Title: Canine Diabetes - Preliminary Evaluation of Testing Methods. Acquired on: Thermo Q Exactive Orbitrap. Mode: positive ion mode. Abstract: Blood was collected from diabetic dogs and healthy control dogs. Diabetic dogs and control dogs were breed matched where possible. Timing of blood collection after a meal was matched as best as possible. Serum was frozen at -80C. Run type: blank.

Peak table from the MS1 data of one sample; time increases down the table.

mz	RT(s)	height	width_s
207.0988	15	9.8e4	25
154.1302	15	9.5e4	22
146.1173	15	9.4e4	20
170.1253	15	9.4e4	26
154.0938	15	9.4e4	22
190.1433	15	8.8e4	23
221.1513	15	7.7e4	24
204.0285	15	7.4e4	8
159.1376	15	2.5e5	31
102.0206	15	1.1e5	16
163.1478	15	9.4e4	26
201.0733	15	8.6e4	26
158.1538	15	8.6e4	29
170.1617	15	6.7e4	2
127.0389	15	3.6e5	32
177.0673	15	1.3e5	18
117.0909	15	4.7e5	26
209.1894	15	6.5e4	5
116.0525	16	3.4e5	173
209.1528	16	1.4e5	35
146.0809	16	9.2e4	25
227.2363	16	7.6e4	26
158.0809	16	2.0e5	28
176.1277	16	7.9e4	22
155.0701	16	3.6e5	32
117.5416	16	7.8e4	20
216.1951	16	7.4e4	14
113.0233	16	3.1e5	327
133.0497	16	9.5e4	24
169.0856	17	3.0e5	34
144.0653	17	2.8e5	32
159.0649	17	1.7e5	31
171.0642	17	1.3e5	29
225.1843	17	1.0e5	34
109.0285	17	1.0e5	24
75.0441	17	9.6e4	26
221.1141	17	6.7e4	3
101.0233	17	1.0e5	26
202.1797	17	8.9e4	26
97.5337	17	6.7e4	17
